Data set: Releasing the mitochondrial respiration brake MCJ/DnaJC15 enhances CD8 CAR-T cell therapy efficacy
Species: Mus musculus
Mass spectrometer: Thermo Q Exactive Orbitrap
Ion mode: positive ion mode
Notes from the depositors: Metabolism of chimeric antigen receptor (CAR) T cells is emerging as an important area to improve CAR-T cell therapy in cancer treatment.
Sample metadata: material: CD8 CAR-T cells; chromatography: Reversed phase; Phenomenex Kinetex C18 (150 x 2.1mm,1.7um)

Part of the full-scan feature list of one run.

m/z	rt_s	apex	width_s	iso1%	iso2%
882.495	129	4.2e4	3	-	-
419.302	129	1.3e6	2	21	-
449.349	129	1.6e5	3	-	-
796.571	129	1.3e5	2	64	-
236.106	129	1.1e5	3	-	-
98.322	129	1.0e5	2	-	-
372.243	129	6.4e4	3	-	-
267.195	129	5.3e4	9	-	-
463.328	129	5.2e4	2	-	-
813.546	129	4.9e4	7	-	-
94.065	129	4.7e4	2	-	-
202.078	129	1.1e6	48	-	-
776.559	129	8.5e5	38	54	-
773.494	129	3.7e5	2	41	-
432.238	129	2.0e5	3	22	-
751.512	129	1.3e5	2	39	-
374.326	129	1.0e5	3	-	-
293.232	129	6.6e4	2	-	-
354.285	129	6.6e4	2	-	-
338.254	129	4.9e4	2	-	-
242.211	129	4.8e4	1	-	-
823.038	129	4.5e4	1	-	-
313.321	129	4.5e4	2	-	-
415.212	130	3.3e5	2	30	-
414.215	130	1.9e5	2	-	-
235.133	130	1.3e5	3	-	-
752.559	130	1.0e5	15	-	-
85.395	130	9.7e4	14	-	-
771.610	130	9.1e4	12	-	-
377.257	130	8.8e4	2	-	-
407.346	130	8.1e4	13	-	-
282.910	130	7.6e4	21	-	-
253.180	130	7.4e4	12	-	-
353.299	130	7.0e4	3	-	-
317.136	130	7.0e4	3	-	-
452.249	130	4.7e4	1	-	-
102.092	130	4.5e4	3	-	-
779.541	130	4.2e4	6	-	-
740.559	130	3.9e4	5	-	-
249.206	130	5.5e5	3	13	-
271.188	130	3.4e5	3	-	-
277.144	130	1.7e5	2	-	-
396.259	130	1.2e5	3	-	-
266.233	130	9.9e4	2	-	-
442.338	130	5.2e4	2	-	-
240.196	130	4.1e5	3	16	-
295.190	130	2.6e5	3	-	-
372.311	130	7.6e4	3	-	-
294.264	130	7.2e4	2	-	-
99.014	130	7.2e4	2	-	-
262.178	130	6.0e4	2	-	-
659.482	130	6.0e4	9	-	-
484.384	130	5.4e4	4	-	-
284.295	130	4.7e4	2	-	-
172.170	130	3.7e5	3	12	-
265.141	130	1.1e5	3	-	-
316.285	130	6.4e4	2	-	-
247.087	130	6.0e4	2	-	-
747.574	130	4.9e4	5	-	-
227.201	130	4.7e4	3	-	-
351.283	130	4.4e4	2	-	-
177.055	131	8.3e4	2	-	-
812.673	131	5.2e4	4	-	-
353.801	131	4.2e4	2	-	-
341.251	131	3.9e4	6	-	-
438.343	131	3.8e4	2	-	-
255.196	131	1.4e5	3	-	-
243.159	131	1.1e5	2	-	-
149.023	131	1.1e5	4	-	-
263.081	131	9.7e4	2	-	-
812.615	131	5.7e4	9	-	-
132.102	131	4.7e4	11	-	-
343.267	131	7.7e4	15	-	-
391.306	131	7.6e4	2	-	-
373.295	131	7.3e4	2	-	-
637.469	131	5.8e4	9	-	-
272.191	131	4.9e4	2	-	-
243.195	131	4.1e4	3	-	-
201.185	131	5.8e4	4	-	-
371.317	131	5.0e4	4	-	-
313.199	131	4.4e4	4	-	-
223.169	131	4.0e4	5	-	-
783.513	131	3.9e4	12	-	-
315.120	132	5.0e4	2	-	-
308.243	132	4.0e4	3	-	-
813.620	132	4.0e4	5	-	-
179.107	132	5.6e5	3	11	-
454.374	132	8.4e4	4	-	-
305.172	132	6.5e4	3	-	-
616.463	132	6.3e4	3	-	-
498.400	132	6.2e4	5	-	-
293.138	132	4.5e4	2	-	-
183.988	132	4.3e4	3	-	-
328.248	132	3.8e4	3	-	-
258.279	132	1.9e5	3	18	-
153.127	132	7.9e4	4	-	-
398.327	132	7.5e4	4	-	-
300.217	132	6.4e4	2	-	-
318.191	132	6.3e4	2	-	-
782.631	132	5.8e4	2	-	-
378.212	132	4.0e4	5	-	-
283.190	133	1.5e5	3	-	-
256.227	133	7.3e4	3	-	-
410.348	133	7.1e4	4	-	-
700.455	133	6.1e4	14	-	-
249.149	133	4.7e4	2	-	-
412.321	133	3.1e5	3	28	-
830.566	133	7.9e4	6	-	-
544.406	133	4.5e4	2	-	-
249.185	133	4.5e4	3	-	-
250.217	133	4.3e4	2	-	-
83.060	133	6.5e5	1	-	-
113.071	133	5.6e5	1	-	-
99.055	133	3.3e5	2	-	-
209.190	133	3.1e5	3	17	-
212.201	133	1.3e5	2	-	-
265.118	133	6.5e4	2	-	-
183.174	133	4.6e4	6	-	-
727.547	133	3.9e4	7	-	-
371.327	133	3.7e5	4	21	-
191.179	133	1.2e5	3	-	-
191.143	133	9.4e4	2	-	-
496.385	133	5.1e4	4	-	-
235.133	134	9.5e4	3	-	-
408.332	134	6.8e4	4	-	-
251.201	134	6.5e4	4	-	-
344.316	134	5.3e4	2	-	-
500.380	134	4.7e4	2	-	-
427.247	134	4.0e4	2	-	-
217.162	134	1.1e5	4	-	-
90.008	134	9.7e4	6	-	-
338.254	134	6.0e4	2	-	-
456.353	134	5.9e4	2	-	-
183.080	134	1.5e5	3	-	-
352.306	134	5.4e4	2	-	-
75.100	134	4.0e4	22	-	-
83.060	134	4.9e5	1	-	-
113.071	134	4.7e5	1	-	-
307.248	134	4.0e5	3	18	-
170.096	134	2.6e5	21	15	-
324.274	134	2.2e5	3	-	-
329.230	134	1.8e5	3	18	-
252.123	134	1.1e5	2	-	-
368.301	134	6.0e4	4	-	-
74.060	134	5.3e4	6	-	-
180.081	134	4.5e4	3	-	-
230.211	135	1.5e5	3	-	-
288.253	135	1.0e5	3	-	-
263.222	135	1.8e5	2	-	-
280.248	135	1.2e5	3	-	-
376.306	135	7.8e4	2	-	-
285.203	135	5.9e4	2	-	-
593.442	135	5.6e4	8	-	-
317.269	135	4.7e4	2	-	-
452.358	135	4.6e4	4	-	-
803.024	135	3.8e4	12	-	-
86.953	135	9.3e5	8	-	-
299.258	135	2.3e5	2	19	-
281.247	135	2.0e5	2	-	-
332.280	135	8.2e4	3	-	-
288.196	136	8.7e4	3	-	-
327.214	136	6.9e4	4	-	-
99.014	136	6.8e4	2	-	-
424.342	136	6.6e4	3	-	-
227.201	136	5.0e4	4	-	-
171.138	136	4.5e4	2	-	-
246.149	136	4.2e4	2	-	-
263.237	136	4.0e4	4	-	-
195.102	136	1.3e6	3	11	-
167.070	136	3.5e5	2	-	-
186.185	136	7.2e4	5	-	-
615.455	136	5.4e4	9	-	-
432.257	136	4.8e4	13	-	-
129.127	136	4.4e4	2	-	-
798.031	136	4.3e4	10	-	-
111.117	136	4.0e4	3	-	-
98.512	136	1.4e6	5	-	-
83.060	136	5.9e5	1	-	-
113.071	136	4.4e5	1	-	-
99.055	136	2.1e5	3	-	-
209.154	136	1.7e5	4	-	-
90.008	136	1.1e5	2	-	-
199.169	136	1.0e5	3	-	-
244.227	136	1.0e5	2	-	-
193.122	136	5.5e4	2	-	-
802.522	136	5.0e4	10	-	-
431.250	137	1.3e5	13	-	-
182.009	137	8.9e4	3	-	-
797.529	137	4.9e4	10	-	-
90.008	137	1.8e5	5	-	-
322.259	137	9.7e4	4	-	-
593.944	137	5.5e4	6	-	-
112.520	137	4.7e4	6	-	-
268.264	137	4.5e4	5	-	-
131.035	137	4.4e4	4	-	-
408.258	137	4.0e4	2	-	-
110.522	137	7.1e5	12	-	-
809.530	137	1.5e5	10	96	-
110.519	137	9.5e4	10	-	-
415.743	137	8.7e4	9	69	-
468.390	137	4.6e4	4	-	-
495.570	137	4.2e4	15	-	-
636.593	137	4.1e4	22	-	-
803.525	137	4.0e4	4	-	-
83.060	137	5.2e5	1	-	-
113.071	137	3.7e5	1	-	-
411.740	137	1.9e5	9	54	-
413.230	137	5.1e4	2	-	-
615.957	137	4.6e4	7	-	-
72.081	137	4.5e4	5	-	-
224.012	137	4.3e4	9	-	-
424.363	137	3.9e4	3	-	-
407.250	138	6.4e4	7	-	-
822.533	138	5.1e4	9	-	-
420.764	138	4.8e4	7	-	-
155.994	138	4.5e4	11	-	-
68.994	138	8.7e4	8	-	-
558.421	138	7.3e4	2	-	-
159.969	138	7.1e4	12	-	-
77.999	138	5.2e4	7	-	-
602.448	138	4.7e4	2	-	-
882.494	138	4.5e4	15	-	-
98.014	138	4.4e4	11	-	-
131.974	138	3.9e4	11	-	-
111.020	138	9.6e5	1	-	-
354.285	138	1.5e5	2	24	-
255.232	138	4.1e4	5	-	-
431.756	138	1.0e5	8	-	-
571.429	138	7.3e4	7	-	-
207.018	138	5.6e4	11	-	-
700.573	138	4.0e4	15	-	-
605.402	138	3.8e4	3	63	-
182.985	139	1.2e6	15	5	-
154.990	139	1.1e6	12	-	-
205.017	139	2.2e5	12	-	-
88.509	139	1.7e5	10	-	-
163.991	139	1.6e5	11	-	-
118.528	139	1.4e5	12	-	-
470.369	139	1.3e5	2	28	-
514.395	139	1.1e5	2	34	-
180.990	139	7.9e4	10	-	-
422.348	139	4.6e4	4	-	-
141.983	139	3.9e4	16	-	-
111.020	139	1.1e6	6	-	-
109.023	139	4.8e5	11	8	-
130.533	139	3.9e5	12	-	-
110.521	139	2.0e5	8	-	-
575.717	139	7.6e4	2	-	-
272.222	139	7.1e4	2	-	-
152.995	139	7.1e4	12	-	-
181.988	139	4.5e4	12	-	-
112.520	139	4.2e4	3	-	-
297.242	139	1.1e5	3	-	-
590.392	139	5.8e4	3	100	-
280.263	139	5.1e4	4	-	-
605.067	139	4.8e4	2	-	-
387.272	140	9.5e4	3	-	-
811.035	140	5.4e4	12	-	-
138.995	140	5.0e4	12	-	-
197.154	140	4.8e4	3	-	-
365.290	140	3.9e4	3	-	-
382.316	140	2.7e5	3	21	-
209.154	140	2.1e5	3	17	-
426.343	140	1.2e5	3	26	-
561.041	140	7.9e4	3	96	-
546.700	140	6.1e4	2	72	-
402.345	140	1.0e5	7	-	-
576.051	140	6.3e4	3	-	-
343.245	140	5.6e4	2	-	-
83.061	140	3.2e5	1	-	-
124.087	140	1.5e5	2	-	-
338.290	140	1.5e5	2	19	-
99.055	140	1.4e5	1	-	-
299.219	140	1.3e5	3	13	-
374.342	140	4.1e4	6	-	-
153.113	140	4.1e4	2	-	-
298.347	141	1.2e6	4	23	3
284.222	141	2.4e5	2	19	-
184.986	141	2.3e5	26	-	-
256.300	141	2.3e5	8	18	-
277.237	141	2.2e5	2	15	-
294.264	141	2.1e5	3	18	-
330.337	141	1.5e5	6	-	-
546.366	141	9.1e4	2	-	-
321.264	141	8.0e4	2	-	-
766.506	141	6.1e4	2	-	-
517.015	141	5.9e4	3	80	-
449.327	141	5.7e4	2	-	-
322.295	141	4.8e4	2	-	-
98.984	141	4.3e4	2	-	-
744.493	141	1.1e5	2	-	-
531.690	141	8.3e4	3	76	-
782.521	141	7.3e4	6	-	-
219.195	141	7.2e4	3	-	-
549.416	141	7.0e4	7	57	-
155.047	141	4.3e4	2	-	-
289.154	141	1.8e5	2	-	-
99.014	141	8.1e4	6	-	-
243.136	141	4.7e4	2	-	-
352.269	141	4.2e4	2	-	-
471.340	141	3.9e4	2	-	-
401.341	141	3.8e5	7	-	-
312.230	141	1.9e5	2	-	-
235.169	141	1.8e5	2	12	-
211.109	141	1.5e5	2	-	-
395.363	141	1.2e5	2	-	-
204.138	141	5.3e4	3	-	-
823.037	141	4.8e4	12	-	-
296.258	141	4.5e4	5	-	-
767.007	141	4.3e4	2	-	-
427.314	141	4.1e4	2	-	-
111.522	142	1.2e5	10	-	-
678.453	142	9.7e4	3	77	-
722.479	142	8.8e4	3	85	-
700.468	142	8.9e4	2	93	-
355.224	142	7.7e4	2	-	-
744.994	142	6.6e4	2	54	-
600.432	142	4.2e4	3	-	-
556.406	142	4.1e4	3	-	-
186.981	142	1.0e5	26	-	-
620.437	142	4.9e4	2	-	-
277.180	142	4.4e4	2	-	-
365.136	143	1.1e5	2	21	-
313.143	143	6.4e4	2	-	-
704.516	143	5.8e4	2	-	-
343.154	143	5.6e4	2	-	-
634.427	143	1.1e5	2	67	-
163.075	143	7.6e4	2	-	-
576.411	143	6.6e4	2	33	-
286.310	143	4.1e4	5	-	-
532.385	143	1.4e5	2	25	-
656.440	143	1.1e5	3	83	-
660.490	143	7.7e4	3	-	-
406.280	143	4.8e4	2	-	-
444.309	143	6.5e5	2	-	-
488.358	143	3.7e5	2	25	-
612.414	143	1.2e5	2	56	-
493.314	143	1.0e5	2	31	-
361.222	143	1.0e5	2	24	-
527.403	143	5.9e4	6	66	-
378.249	143	4.6e4	2	-	-
113.071	144	5.0e5	2	-	-
83.060	144	3.5e5	2	-	-
99.055	144	2.4e5	3	-	-
444.332	144	8.6e5	2	27	3
449.287	144	2.8e5	2	29	-
572.437	144	1.7e5	2	27	-
590.401	144	1.0e5	2	70	-
472.363	144	8.5e4	2	37	-
300.290	144	6.5e4	5	-	-
400.306	144	1.3e6	2	21	2
421.233	144	9.3e5	2	20	-
356.280	144	7.4e5	2	21	-
405.261	144	5.5e5	2	22	-
428.337	144	1.9e5	2	29	-
445.313	144	1.5e5	3	-	-
383.279	144	1.3e5	2	26	-
401.256	144	1.1e5	2	-	-
616.463	144	1.1e5	2	-	-
383.204	144	8.0e4	2	-	-
306.264	144	5.9e4	3	-	-
313.199	144	4.8e4	2	-	-
86.953	144	6.4e5	2	-	-
361.235	144	2.8e5	2	26	-
528.411	144	2.3e5	2	28	-
384.311	144	1.3e5	3	30	-
568.387	144	1.0e5	2	73	-
89.843	144	4.3e4	4	-	-
221.154	144	4.3e4	2	-	-
227.128	144	4.3e4	2	-	-
570.865	144	3.9e4	2	-	-
87.064	145	3.0e5	3	-	-
484.385	145	2.9e5	3	27	-
282.279	145	1.4e5	5	-	-
524.863	145	5.9e4	3	-	-
546.375	145	1.2e5	3	58	-
494.566	145	1.0e5	47	-	-
298.238	145	8.5e4	2	-	-
489.340	145	4.4e4	3	-	-
83.061	145	7.2e5	1	-	-
113.071	145	4.7e5	1	-	-
124.087	145	3.8e5	1	-	-
99.055	145	3.3e5	2	-	-
440.358	145	2.9e5	2	24	-
281.295	146	1.5e5	7	-	-
524.361	146	8.4e4	3	-	-
208.069	146	7.0e4	2	-	-
228.583	146	4.2e4	1	-	-
149.023	146	1.1e6	2	9	-
205.086	146	3.9e5	2	16	-
87.064	146	3.0e5	1	-	-
401.287	146	1.2e5	3	22	-
502.348	146	1.2e5	2	65	-
424.363	146	4.4e4	2	-	-
86.953	146	6.2e5	2	-	-
291.253	146	3.6e5	2	18	-
396.332	146	3.6e5	2	20	-
352.306	146	3.3e5	2	20	-
335.279	146	1.4e5	2	-	-
357.261	146	1.4e5	2	16	-
